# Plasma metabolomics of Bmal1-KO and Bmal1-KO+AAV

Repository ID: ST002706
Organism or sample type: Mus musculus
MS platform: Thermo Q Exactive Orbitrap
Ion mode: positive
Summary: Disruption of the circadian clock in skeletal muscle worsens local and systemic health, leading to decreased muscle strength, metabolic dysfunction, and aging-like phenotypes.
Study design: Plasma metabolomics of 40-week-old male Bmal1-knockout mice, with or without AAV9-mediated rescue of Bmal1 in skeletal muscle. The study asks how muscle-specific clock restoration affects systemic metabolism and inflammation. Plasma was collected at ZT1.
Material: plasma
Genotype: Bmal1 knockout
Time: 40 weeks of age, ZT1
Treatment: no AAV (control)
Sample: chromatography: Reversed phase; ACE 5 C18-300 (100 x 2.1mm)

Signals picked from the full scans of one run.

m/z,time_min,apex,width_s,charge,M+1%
397.035,0.87,3.0e5,2,-,-
419.016,0.87,1.9e5,2,-,-
338.899,0.87,1.5e5,2,-,-
478.973,0.87,1.5e5,2,-,-
215.016,0.87,1.1e5,2,-,-
510.778,0.87,9.1e4,2,-,-
119.083,0.87,6.6e5,3,-,-
354.908,0.87,3.1e5,2,-,-
339.076,0.87,3.0e5,2,-,-
436.845,0.87,2.2e5,3,-,-
477.012,0.87,1.4e5,2,-,-
160.097,0.87,1.3e5,2,-,-
372.879,0.87,1.3e5,3,-,-
302.037,0.87,9.2e4,1,-,-
358.902,0.87,8.8e4,2,-,-
123.081,0.87,8.8e4,2,-,-
360.136,0.88,1.4e5,2,-,-
145.097,0.88,1.2e5,2,-,-
141.089,0.88,1.0e5,4,-,-
247.042,0.88,1.0e5,3,-,-
125.023,0.88,9.2e4,2,-,-
219.992,0.88,8.9e4,2,-,-
113.032,0.88,2.5e5,2,-,-
91.054,0.88,2.1e5,8,-,-
123.117,0.88,1.4e5,2,-,-
350.010,0.88,1.3e5,2,-,-
137.059,0.88,1.0e5,1,-,-
139.075,0.88,8.5e4,3,-,-
244.078,0.88,4.5e5,4,-,-
213.084,0.88,1.7e5,3,-,-
291.068,0.88,1.4e5,2,-,-
279.158,0.88,1.1e5,1,-,-
201.036,0.88,1.1e5,3,-,-
111.044,0.89,3.1e5,4,-,-
255.044,0.89,1.9e5,3,-,-
155.044,0.89,1.9e5,3,-,-
185.959,0.89,1.6e5,6,-,-
209.039,0.89,1.1e5,1,-,-
131.533,0.89,8.9e4,2,-,-
392.705,0.89,8.8e4,3,-,-
191.102,0.89,3.7e5,3,-,-
338.154,0.89,2.8e5,2,-,-
225.107,0.89,2.2e5,2,-,-
115.087,0.89,1.9e5,2,-,-
247.089,0.89,1.7e5,2,-,-
106.111,0.89,1.6e5,2,-,-
362.929,0.89,9.7e4,2,-,-
345.101,0.89,9.7e4,1,-,-
360.932,0.89,8.6e4,2,-,-
165.075,0.89,6.3e5,4,-,-
182.102,0.89,4.6e5,3,-,-
304.971,0.89,1.9e5,2,-,-
204.086,0.89,1.5e5,4,-,-
222.019,0.89,1.0e5,3,-,-
184.064,0.89,9.5e4,2,-,-
244.186,0.89,8.7e4,1,-,-
87.044,0.90,3.8e5,12,-,-
302.974,0.90,3.4e5,2,-,-
206.045,0.90,2.6e5,3,-,-
327.128,0.90,2.5e5,2,-,-
147.065,0.90,1.7e5,3,-,-
329.143,0.90,1.7e5,1,-,-
176.066,0.90,1.5e5,2,-,-
208.956,0.90,1.4e5,2,-,-
99.044,0.90,7.7e5,3,-,-
277.089,0.90,4.4e5,3,-,-
368.123,0.90,3.3e5,2,1,37
81.034,0.90,3.0e5,3,-,-
182.048,0.90,2.9e5,2,-,-
181.008,0.90,1.7e5,2,-,-
352.128,0.90,1.3e5,2,-,-
178.008,0.90,1.1e5,2,-,-
192.046,0.90,9.3e4,2,-,-
159.062,0.90,8.2e5,3,1,4
156.027,0.90,2.8e5,2,-,-
117.091,0.90,1.5e5,8,-,-
494.841,0.90,1.5e5,5,-,-
205.029,0.90,1.4e5,2,-,-
83.050,0.90,1.2e5,3,-,-
121.101,0.90,1.0e5,4,-,-
227.943,0.90,9.4e4,2,-,-
73.029,0.90,8.7e4,1,-,-
231.010,0.91,5.8e5,4,-,-
245.180,0.91,2.7e5,2,-,-
166.971,0.91,1.7e5,2,-,-
274.974,0.91,1.4e5,3,-,-
195.023,0.91,9.0e4,4,-,-
105.104,0.91,3.3e5,3,-,-
205.081,0.91,2.3e5,3,-,-
249.028,0.91,1.0e5,2,-,-
91.039,0.91,9.4e4,2,-,-
100.076,0.91,8.7e4,2,-,-
252.992,0.91,2.9e5,4,-,-
275.950,0.91,1.6e5,2,-,-
127.075,0.91,1.6e5,8,-,-
277.948,0.91,1.2e5,2,-,-
141.127,0.91,8.5e4,1,-,-
307.099,0.92,2.7e5,3,-,-
106.111,0.92,2.0e5,1,-,-
176.008,0.92,1.9e5,2,-,-
293.062,0.92,1.7e5,3,-,-
217.992,0.92,1.7e5,2,-,-
253.969,0.92,1.2e5,2,-,-
322.088,0.92,9.5e4,2,-,-
154.026,0.92,7.4e5,2,-,-
134.027,0.92,4.5e5,2,-,-
112.051,0.92,1.4e5,2,-,-
249.045,0.92,1.4e5,4,-,-
318.115,0.92,1.3e5,2,-,-
291.924,0.92,1.0e5,2,-,-
227.017,0.92,8.5e4,1,-,-
85.029,0.92,8.4e5,4,1,3
73.065,0.92,1.2e5,5,-,-
233.025,0.92,1.1e5,3,-,-
164.920,0.92,1.0e5,3,-,-
71.050,0.92,9.1e4,2,-,-
120.987,0.93,4.5e5,2,-,-
101.060,0.93,3.5e5,18,-,-
124.075,0.93,1.6e5,2,-,-
227.063,0.93,8.7e4,2,-,-
300.106,0.93,1.5e5,2,-,-
441.073,0.93,1.2e5,2,-,-
296.065,0.93,9.4e4,2,-,-
191.018,0.93,9.0e4,4,-,-
273.047,0.93,4.6e5,1,-,-
211.043,0.93,3.2e5,2,-,-
265.022,0.93,1.9e5,4,-,-
171.051,0.93,1.5e5,2,-,-
104.134,0.93,1.2e5,2,-,-
161.091,0.94,4.5e5,3,-,-
257.073,0.94,4.1e5,2,-,-
325.111,0.94,1.7e5,4,-,-
183.073,0.94,9.4e4,2,-,-
198.097,0.94,5.3e5,7,-,-
381.078,0.94,1.2e5,2,-,-
147.022,0.94,9.5e4,2,-,-
365.104,0.95,8.2e5,2,1,16
423.062,0.95,1.2e5,1,-,-
335.094,0.95,1.2e5,2,-,-
141.090,0.95,1.1e5,5,-,-
372.101,0.95,9.0e4,9,-,-
200.044,0.95,8.6e4,2,-,-
271.137,0.95,1.7e5,1,-,-
130.966,0.95,1.6e5,3,-,-
79.018,0.95,1.5e5,3,-,-
158.961,0.95,3.2e5,6,-,-
148.977,0.95,9.7e4,3,-,-
148.096,0.96,3.4e5,3,-,-
139.531,0.96,2.0e5,4,-,-
291.957,0.96,9.2e4,1,-,-
285.127,0.96,4.2e5,1,-,-
157.077,0.96,3.6e5,2,-,-
184.057,0.96,2.8e5,2,-,-
212.017,0.96,2.4e5,2,-,-
261.045,0.96,2.2e5,2,-,-
173.051,0.96,1.7e5,2,-,-
139.066,0.96,1.4e5,2,-,-
175.071,0.96,1.2e5,2,-,-
152.021,0.96,1.2e5,2,-,-
319.003,0.96,1.1e5,1,-,-
201.000,0.96,1.0e5,2,-,-
307.109,0.96,1.0e5,1,-,-
206.039,0.96,9.7e4,1,-,-
141.958,0.96,2.7e5,7,-,-
192.014,0.96,2.5e5,2,-,-
541.081,0.96,1.4e5,2,-,-
165.090,0.96,9.3e4,3,-,-
171.100,0.96,8.5e4,4,-,-
137.071,0.97,3.3e5,2,-,-
361.018,0.97,2.2e5,2,-,-
278.080,0.97,2.2e5,2,-,-
417.000,0.97,2.2e5,1,-,-
389.972,0.97,1.5e5,2,-,-
255.037,0.97,1.4e5,2,-,-
432.973,0.97,9.4e4,1,-,-
359.043,0.97,8.0e5,2,-,-
119.016,0.97,7.4e5,2,-,-
367.989,0.97,5.0e5,2,-,-
252.174,0.97,3.1e5,3,-,-
72.056,0.97,2.7e5,1,-,-
87.079,0.97,1.9e5,1,-,-
519.099,0.97,1.8e5,2,-,-
448.123,0.97,1.5e5,1,-,-
298.100,0.97,1.3e5,2,-,-
490.111,0.97,1.3e5,1,-,-
353.034,0.97,8.5e5,2,-,-
266.164,0.97,7.1e5,1,-,-
375.017,0.97,3.0e5,2,-,-
468.130,0.97,2.4e5,1,-,-
79.018,0.97,2.0e5,1,-,-
210.164,0.97,1.0e5,1,-,-
159.968,0.97,9.8e4,3,-,-
539.106,0.97,9.5e4,1,-,-
143.106,0.98,2.9e5,92,-,-
93.074,0.98,1.9e5,2,-,-
194.158,0.98,1.9e5,2,-,-
139.038,0.98,1.4e5,2,-,-
187.107,0.98,1.4e5,2,-,-
383.965,0.98,1.4e5,1,-,-
70.013,0.98,1.0e5,2,-,-
